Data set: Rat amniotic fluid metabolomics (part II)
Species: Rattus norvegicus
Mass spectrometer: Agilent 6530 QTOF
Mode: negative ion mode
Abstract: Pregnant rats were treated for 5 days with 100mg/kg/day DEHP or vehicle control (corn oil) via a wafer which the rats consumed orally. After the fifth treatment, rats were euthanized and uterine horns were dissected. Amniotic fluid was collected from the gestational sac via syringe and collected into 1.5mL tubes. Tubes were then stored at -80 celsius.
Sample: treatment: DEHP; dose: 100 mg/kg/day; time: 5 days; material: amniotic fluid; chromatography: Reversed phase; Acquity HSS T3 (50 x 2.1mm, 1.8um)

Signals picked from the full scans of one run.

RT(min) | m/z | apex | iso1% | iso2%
20.35 | 215.869 | 1.5e3 | - | -
20.36 | 198.931 | 1.1e3 | - | -
20.36 | 221.842 | 9.9e2 | - | -
20.37 | 178.960 | 1.1e3 | - | -
20.38 | 279.867 | 1.4e3 | - | -
20.38 | 135.899 | 9.7e2 | - | -
20.39 | 221.845 | 9.8e2 | - | -
20.40 | 203.885 | 1.1e3 | - | -
20.41 | 234.908 | 9.5e2 | - | -
20.42 | 146.931 | 1.5e3 | - | -
20.42 | 118.926 | 9.0e2 | - | -
20.42 | 279.868 | 1.3e3 | - | -
20.45 | 407.281 | 3.1e3 | - | -
20.45 | 233.862 | 1.8e3 | - | -
20.45 | 269.840 | 1.3e3 | - | -
20.46 | 217.866 | 1.2e3 | - | -
20.47 | 136.888 | 1.3e3 | - | -
20.48 | 269.842 | 9.7e2 | - | -
20.49 | 243.196 | 1.5e3 | - | -
20.50 | 154.990 | 1.2e3 | - | -
20.52 | 361.203 | 1.8e3 | - | -
20.52 | 271.835 | 1.0e3 | - | -
20.52 | 224.063 | 9.4e2 | - | -
20.53 | 300.902 | 1.3e3 | - | -
20.54 | 134.888 | 2.7e3 | - | -
20.54 | 152.979 | 9.1e2 | - | -
20.55 | 281.864 | 1.1e3 | - | -
20.57 | 165.897 | 9.5e2 | - | -
20.57 | 187.877 | 9.1e2 | - | -
20.59 | 257.819 | 1.2e3 | - | -
20.59 | 118.928 | 1.0e3 | - | -
20.60 | 294.885 | 1.0e3 | - | -
20.61 | 431.242 | 1.3e3 | - | -
20.62 | 132.937 | 1.3e3 | - | -
20.62 | 224.062 | 1.1e3 | - | -
20.62 | 306.919 | 9.2e2 | - | -
20.64 | 255.823 | 1.3e3 | - | -
20.65 | 248.960 | 2.0e3 | - | -
20.67 | 310.930 | 3.1e3 | - | -
20.67 | 293.180 | 1.0e3 | - | -
20.67 | 281.125 | 9.1e2 | - | -
20.68 | 132.942 | 1.4e3 | - | -
20.68 | 259.172 | 9.6e2 | - | -
20.71 | 154.988 | 1.1e3 | - | -
20.71 | 279.615 | 9.2e2 | - | -
20.72 | 446.905 | 1.0e3 | - | -
20.75 | 134.887 | 2.7e3 | - | -
20.75 | 315.255 | 1.3e3 | - | -
20.76 | 238.934 | 9.8e2 | - | -
20.77 | 281.863 | 1.1e3 | - | -
20.77 | 224.061 | 1.1e3 | - | -
20.77 | 431.244 | 1.2e3 | 23 | -
20.79 | 134.893 | 3.6e3 | - | -
20.79 | 215.869 | 1.5e3 | - | -
20.79 | 132.940 | 1.3e3 | - | -
20.79 | 255.820 | 1.1e3 | - | -
20.79 | 238.931 | 1.1e3 | - | -
20.82 | 146.933 | 1.4e3 | - | -
20.85 | 134.889 | 3.1e3 | - | -
20.85 | 178.956 | 9.9e2 | - | -
20.85 | 294.886 | 9.5e2 | - | -
20.87 | 146.931 | 1.5e3 | - | -
20.87 | 288.619 | 1.0e3 | - | -
20.88 | 399.253 | 1.8e3 | 39 | -
20.88 | 243.199 | 9.6e2 | - | -
20.90 | 233.864 | 1.4e3 | - | -
20.90 | 265.855 | 1.0e3 | - | -
20.91 | 134.864 | 2.1e3 | - | -
20.94 | 705.326 | 2.4e3 | 45 | -
20.95 | 705.331 | 2.1e3 | 52 | -
20.95 | 695.302 | 1.3e3 | 65 | 54
20.95 | 243.196 | 1.1e3 | - | -
20.96 | 187.874 | 9.7e2 | - | -
20.97 | 184.916 | 9.8e2 | - | -
20.99 | 316.947 | 1.0e3 | - | -
20.99 | 203.886 | 9.8e2 | - | -
21.00 | 376.225 | 1.3e3 | - | -
21.00 | 211.918 | 1.1e3 | - | -
21.01 | 243.891 | 9.1e2 | - | -
21.02 | 329.850 | 1.0e3 | - | -
21.02 | 192.928 | 1.4e3 | - | -
21.03 | 221.843 | 1.0e3 | - | -
21.04 | 136.892 | 1.7e3 | - | -
21.04 | 215.869 | 1.4e3 | - | -
21.05 | 279.867 | 1.6e3 | - | -
21.06 | 170.870 | 1.3e3 | - | -
21.06 | 265.852 | 1.0e3 | - | -
21.08 | 154.993 | 1.2e3 | - | -
21.11 | 250.144 | 4.9e3 | 22 | -
21.11 | 483.380 | 2.1e3 | 45 | -
21.12 | 503.261 | 9.7e2 | - | -
21.12 | 135.898 | 9.9e2 | - | -
21.13 | 269.212 | 3.2e3 | 19 | -
21.13 | 211.917 | 1.0e3 | - | -
21.13 | 170.943 | 9.5e2 | - | -
21.14 | 265.853 | 1.2e3 | - | -
21.14 | 257.821 | 1.1e3 | - | -
21.15 | 134.890 | 3.5e3 | - | -
21.16 | 243.196 | 1.2e3 | - | -
21.16 | 243.890 | 9.0e2 | - | -
21.17 | 234.909 | 9.4e2 | - | -
21.17 | 190.927 | 1.7e3 | - | -
21.17 | 269.838 | 1.0e3 | - | -
21.19 | 315.253 | 3.3e3 | 20 | -
21.19 | 285.208 | 1.5e3 | - | -
21.19 | 165.895 | 1.1e3 | - | -
21.20 | 154.998 | 1.2e3 | - | -
21.23 | 279.865 | 1.3e3 | - | -
21.24 | 415.315 | 1.2e3 | - | -
21.24 | 121.905 | 1.1e3 | - | -
21.26 | 134.891 | 3.9e3 | - | -
21.26 | 255.825 | 1.1e3 | - | -
21.26 | 279.613 | 9.0e2 | - | -
21.27 | 154.993 | 1.1e3 | - | -
21.27 | 294.884 | 9.1e2 | - | -
21.28 | 129.973 | 9.8e2 | - | -
21.29 | 368.890 | 1.1e3 | - | -
21.30 | 280.622 | 1.7e3 | - | -
21.31 | 378.918 | 2.0e3 | - | -
21.31 | 300.902 | 1.5e3 | - | -
21.31 | 246.885 | 9.2e2 | - | -
21.32 | 265.855 | 1.1e3 | - | -
21.33 | 512.299 | 4.5e3 | 25 | -
21.33 | 257.820 | 1.0e3 | - | -
21.34 | 132.941 | 2.5e3 | - | -
21.35 | 134.864 | 1.9e3 | - | -
21.35 | 260.912 | 9.2e2 | - | -
21.37 | 339.215 | 1.5e3 | - | -
21.37 | 154.998 | 1.0e3 | - | -
21.37 | 225.065 | 1.0e3 | - | -
21.38 | 102.955 | 4.2e3 | - | -
21.39 | 307.157 | 9.0e2 | - | -
21.40 | 266.151 | 1.7e3 | - | -
21.41 | 232.915 | 2.3e3 | - | -
21.41 | 257.212 | 1.4e3 | - | -
21.41 | 234.910 | 9.4e2 | - | -
21.42 | 165.895 | 1.1e3 | - | -
21.43 | 246.886 | 1.1e3 | - | -
21.43 | 238.931 | 1.1e3 | - | -
21.44 | 304.914 | 3.0e3 | - | -
21.46 | 276.160 | 2.0e3 | - | -
21.47 | 508.875 | 1.2e3 | - | -
21.47 | 445.259 | 1.1e3 | - | -
21.48 | 269.212 | 2.9e3 | 20 | -
21.50 | 243.196 | 1.6e3 | - | -
21.51 | 217.951 | 9.9e2 | - | -
21.52 | 280.121 | 1.1e3 | - | -
21.52 | 260.908 | 1.0e3 | - | -
21.52 | 294.885 | 9.9e2 | - | -
21.53 | 172.868 | 9.9e2 | - | -
21.57 | 580.287 | 3.2e3 | 28 | -
21.57 | 190.926 | 1.4e3 | - | -
21.57 | 257.211 | 1.1e3 | - | -
21.58 | 233.861 | 2.5e3 | - | -
21.58 | 584.232 | 1.1e3 | - | -
21.58 | 570.261 | 9.5e2 | - | -
21.58 | 642.252 | 9.2e2 | - | -
21.58 | 154.999 | 1.2e3 | - | -
21.58 | 209.831 | 9.5e2 | - | -
21.59 | 440.888 | 1.6e3 | - | -
21.59 | 536.298 | 1.4e3 | - | -
21.60 | 215.871 | 1.4e3 | - | -
21.61 | 339.214 | 1.1e3 | - | -
21.62 | 437.289 | 1.5e3 | - | -
21.63 | 311.221 | 1.5e3 | - | -
21.63 | 132.944 | 2.0e3 | - | -
21.64 | 146.930 | 1.8e3 | - | -
21.66 | 257.823 | 9.1e2 | - | -
21.67 | 194.923 | 9.0e2 | - | -
21.68 | 527.193 | 1.6e3 | - | -
21.68 | 659.146 | 1.1e3 | 52 | -
21.69 | 372.901 | 1.8e3 | - | -
21.69 | 175.958 | 1.3e3 | - | -
21.70 | 378.273 | 2.6e3 | - | -
21.70 | 440.889 | 1.6e3 | - | -
21.70 | 379.270 | 1.2e3 | - | -
21.72 | 316.948 | 1.0e3 | - | -
21.73 | 437.290 | 1.6e3 | - | -
21.73 | 311.168 | 9.1e2 | - | -
21.73 | 285.243 | 1.0e3 | - | -
21.75 | 295.224 | 1.2e3 | - | -
21.76 | 329.127 | 3.4e3 | 19 | -
21.76 | 114.934 | 1.5e3 | - | -
21.76 | 319.226 | 1.3e3 | - | -
21.76 | 184.913 | 1.2e3 | - | -
21.76 | 465.103 | 1.1e3 | - | -
21.76 | 319.094 | 1.1e3 | - | -
21.76 | 164.836 | 1.0e3 | - | -
21.77 | 299.095 | 3.5e3 | - | -
21.77 | 318.069 | 2.3e3 | - | -
21.77 | 267.158 | 2.2e3 | - | -
21.77 | 328.100 | 2.1e3 | - | -
21.77 | 397.118 | 1.9e3 | - | -
21.77 | 295.227 | 1.4e3 | - | -
21.77 | 576.286 | 1.0e3 | - | -
21.78 | 299.148 | 3.0e3 | - | -
21.78 | 552.287 | 1.5e3 | 36 | 49
21.78 | 369.243 | 1.3e3 | - | -
21.79 | 498.263 | 1.7e3 | 34 | -
21.80 | 284.223 | 1.9e3 | - | -
21.81 | 366.211 | 2.3e3 | - | -
21.81 | 383.256 | 1.5e3 | - | -
21.81 | 526.315 | 1.4e3 | - | -
21.81 | 410.271 | 1.3e3 | - | -
21.81 | 474.263 | 1.0e3 | - | -
21.81 | 300.900 | 9.1e2 | - | -
21.82 | 243.196 | 2.9e3 | - | -
21.82 | 235.170 | 2.4e3 | - | -
21.82 | 495.278 | 9.1e2 | - | -
21.83 | 610.247 | 1.4e3 | 48 | 21
21.83 | 424.285 | 1.2e3 | - | -
21.83 | 215.873 | 1.2e3 | - | -
21.83 | 243.891 | 1.1e3 | - | -
21.83 | 606.302 | 4.3e3 | - | -
21.83 | 668.272 | 1.5e3 | - | -
21.83 | 596.273 | 1.5e3 | 41 | -
21.83 | 219.848 | 1.1e3 | - | -
21.83 | 159.946 | 1.0e3 | - | -
21.84 | 624.262 | 1.0e3 | 45 | -
21.85 | 269.213 | 1.6e3 | - | -
21.85 | 190.926 | 1.3e3 | - | -
21.86 | 450.262 | 4.5e3 | 27 | -
21.86 | 365.141 | 2.8e3 | 28 | -
21.87 | 378.262 | 4.6e3 | - | -
21.87 | 219.845 | 1.0e3 | - | -
21.88 | 293.211 | 2.4e3 | - | -
21.88 | 285.242 | 2.4e3 | 24 | -
21.88 | 155.001 | 1.3e3 | - | -
21.88 | 475.307 | 2.4e3 | 38 | -
21.88 | 235.858 | 1.5e3 | - | -
21.88 | 427.111 | 1.5e3 | - | -
21.88 | 281.863 | 1.1e3 | - | -
21.89 | 621.320 | 3.6e3 | 33 | 38
21.89 | 430.304 | 1.1e3 | - | -
21.90 | 674.288 | 1.1e3 | - | -
21.90 | 125.874 | 1.0e3 | - | -
21.90 | 736.259 | 9.8e2 | - | -
21.91 | 607.304 | 1.6e3 | - | -
21.91 | 414.890 | 9.7e2 | - | -
21.91 | 624.274 | 9.6e2 | - | -
21.91 | 294.885 | 9.3e2 | - | -
21.91 | 575.323 | 9.1e2 | - | -
21.92 | 280.624 | 1.2e3 | - | -
21.92 | 260.908 | 1.2e3 | - | -
21.93 | 249.149 | 9.6e2 | - | -
21.93 | 309.159 | 1.5e3 | - | -
21.94 | 632.322 | 1.9e3 | 46 | -
21.94 | 269.840 | 1.7e3 | - | -
21.94 | 499.303 | 1.2e3 | - | -
21.94 | 299.253 | 1.1e3 | - | -
21.95 | 554.302 | 4.3e3 | 32 | 32
21.95 | 431.315 | 4.2e3 | 39 | -
21.95 | 207.836 | 2.6e3 | - | -
21.95 | 632.316 | 2.3e3 | 38 | -
21.95 | 463.325 | 9.1e2 | - | -
21.96 | 233.863 | 2.2e3 | - | -
21.96 | 440.885 | 1.4e3 | - | -
21.97 | 476.279 | 3.7e3 | - | -
21.97 | 205.840 | 3.0e3 | - | -
21.97 | 646.287 | 1.8e3 | 42 | 42
21.97 | 281.864 | 1.3e3 | - | -
21.97 | 257.821 | 1.0e3 | - | -
21.97 | 209.834 | 1.0e3 | - | -
21.98 | 718.286 | 1.9e3 | 40 | -
21.98 | 674.277 | 1.6e3 | 39 | -
21.98 | 516.285 | 1.4e3 | - | -
21.98 | 724.301 | 1.4e3 | 45 | -
21.98 | 189.870 | 1.1e3 | - | -
21.98 | 583.324 | 9.6e2 | - | -
21.98 | 660.259 | 1.8e3 | 42 | -
21.98 | 215.870 | 1.3e3 | - | -
21.98 | 786.271 | 1.2e3 | - | -
21.98 | 494.107 | 1.0e3 | - | -
21.98 | 221.841 | 9.3e2 | - | -
21.99 | 217.951 | 1.1e3 | - | -
21.99 | 602.301 | 1.1e3 | - | -
21.99 | 636.253 | 9.1e2 | - | -
22.00 | 568.266 | 1.9e3 | - | -
22.00 | 271.835 | 1.5e3 | - | -
22.00 | 624.204 | 1.3e3 | - | -
22.00 | 600.201 | 9.7e2 | 41 | -
22.00 | 149.916 | 9.5e2 | - | -
22.01 | 592.265 | 2.4e3 | 35 | -
22.01 | 380.264 | 1.2e3 | - | -
22.01 | 654.234 | 1.1e3 | - | -
22.01 | 582.237 | 9.6e2 | - | -
22.03 | 217.866 | 1.0e3 | - | -
22.03 | 328.895 | 9.6e2 | - | -
22.03 | 313.238 | 1.3e3 | - | -
22.03 | 246.887 | 9.7e2 | - | -
22.04 | 365.232 | 1.7e3 | - | -
22.04 | 279.167 | 1.2e3 | - | -
22.05 | 269.213 | 3.0e3 | 21 | -
22.06 | 278.177 | 9.9e2 | - | -
22.07 | 516.155 | 1.1e3 | - | -
22.08 | 694.282 | 2.9e3 | 36 | -
22.08 | 650.277 | 2.4e3 | 50 | -
22.08 | 622.291 | 2.1e3 | 34 | -
22.08 | 700.303 | 2.0e3 | - | -
22.08 | 213.185 | 1.5e3 | - | -
22.08 | 762.272 | 1.5e3 | 34 | -
22.08 | 504.307 | 1.3e3 | 34 | -
22.08 | 386.197 | 1.0e3 | - | -
22.08 | 830.263 | 9.2e2 | - | -
22.08 | 646.289 | 4.2e3 | 39 | 44
22.08 | 636.260 | 3.4e3 | 35 | 22
22.08 | 714.271 | 1.7e3 | 32 | 42
22.08 | 736.260 | 1.5e3 | - | -
22.08 | 818.590 | 1.4e3 | 51 | -
22.08 | 742.272 | 1.3e3 | - | -
22.08 | 776.244 | 1.3e3 | - | -
22.08 | 840.490 | 1.2e3 | - | -
22.08 | 684.260 | 1.1e3 | 61 | 38
22.08 | 243.889 | 1.1e3 | - | -
22.09 | 602.301 | 4.0e3 | 31 | 41
22.09 | 724.304 | 3.6e3 | 43 | -
22.09 | 842.588 | 3.3e3 | 55 | 20
22.09 | 786.273 | 3.1e3 | 39 | -
22.09 | 387.217 | 2.8e3 | - | -
22.09 | 528.308 | 2.6e3 | - | -
22.09 | 680.315 | 1.7e3 | 51 | -
22.09 | 854.259 | 1.6e3 | 43 | -
22.09 | 179.055 | 1.6e3 | - | -
22.09 | 708.258 | 1.5e3 | 66 | 57
22.09 | 301.264 | 1.4e3 | - | -
22.09 | 211.917 | 1.3e3 | - | -
22.09 | 382.180 | 1.3e3 | - | -
22.09 | 333.219 | 1.2e3 | - | -
22.09 | 231.930 | 1.0e3 | - | -
22.09 | 688.249 | 9.9e2 | - | -
22.10 | 337.232 | 1.6e3 | - | -
22.10 | 215.033 | 1.2e3 | - | -
22.10 | 155.003 | 1.1e3 | - | -
22.10 | 498.189 | 1.0e3 | - | -
22.10 | 544.268 | 1.0e3 | - | -
22.11 | 335.234 | 4.4e3 | - | -
22.11 | 600.205 | 3.0e3 | 36 | -
22.11 | 624.206 | 2.7e3 | 42 | -
22.11 | 630.235 | 1.9e3 | 43 | -
22.11 | 698.235 | 1.3e3 | - | -
22.11 | 728.240 | 1.3e3 | - | -
22.11 | 512.187 | 9.9e2 | - | -
22.11 | 424.122 | 9.5e2 | - | -
22.12 | 995.609 | 2.4e3 | 56 | -
22.12 | 654.235 | 2.0e3 | 36 | -
22.12 | 558.238 | 1.9e3 | - | -
22.12 | 295.226 | 1.1e3 | - | -
22.12 | 418.158 | 9.6e2 | - | -
22.13 | 676.298 | 1.6e3 | - | -
22.13 | 509.335 | 1.2e3 | - | -
22.13 | 357.218 | 1.0e3 | - | -
22.13 | 626.270 | 2.2e3 | - | -
22.13 | 670.288 | 2.2e3 | 43 | -
22.13 | 443.244 | 1.8e3 | - | -
22.13 | 598.289 | 1.8e3 | - | -
22.13 | 794.591 | 1.4e3 | 45 | -
22.14 | 153.868 | 1.4e3 | - | -
22.14 | 738.273 | 1.2e3 | - | -
22.14 | 494.112 | 1.1e3 | - | -
22.15 | 429.219 | 1.2e3 | - | -
22.15 | 219.846 | 9.7e2 | - | -
22.16 | 552.326 | 1.9e3 | 29 | -
22.16 | 382.255 | 1.8e3 | - | -
22.16 | 435.239 | 1.2e3 | - | -
22.16 | 128.880 | 9.5e2 | - | -
22.16 | 497.203 | 9.3e2 | - | -
22.17 | 117.929 | 3.1e3 | - | -
22.17 | 121.905 | 2.1e3 | - | -
22.17 | 257.211 | 1.0e3 | - | -
22.18 | 309.172 | 2.1e3 | 23 | -
22.18 | 162.933 | 1.2e3 | - | -
22.18 | 310.930 | 2.6e3 | - | -
22.19 | 131.047 | 2.1e3 | - | -
22.19 | 269.837 | 1.6e3 | - | -
22.19 | 184.911 | 1.3e3 | - | -
22.19 | 502.293 | 1.1e3 | - | -
22.19 | 328.898 | 9.5e2 | - | -
22.20 | 215.871 | 1.3e3 | - | -
22.20 | 284.875 | 9.6e2 | - | -
22.21 | 136.892 | 3.5e3 | - | -
22.21 | 102.948 | 3.0e3 | - | -
22.21 | 198.930 | 1.7e3 | - | -
22.21 | 190.928 | 1.6e3 | - | -
22.21 | 142.929 | 1.5e3 | - | -
22.21 | 440.888 | 1.4e3 | - | -
22.21 | 368.889 | 9.5e2 | - | -
22.22 | 135.899 | 1.5e3 | - | -
22.22 | 279.867 | 1.2e3 | - | -
22.22 | 260.910 | 1.1e3 | - | -
22.23 | 235.859 | 1.1e3 | - | -
22.23 | 379.161 | 9.5e2 | - | -
22.23 | 502.149 | 2.2e3 | 32 | -
22.24 | 85.947 | 1.2e3 | - | -
22.24 | 243.888 | 1.1e3 | - | -
22.24 | 796.234 | 1.1e3 | - | -
22.25 | 480.309 | 4.8e3 | 32 | -
22.25 | 738.276 | 4.6e3 | 39 | -
22.25 | 666.276 | 2.5e3 | - | -
22.25 | 806.263 | 2.3e3 | 48 | -
22.25 | 688.263 | 2.1e3 | 32 | 50
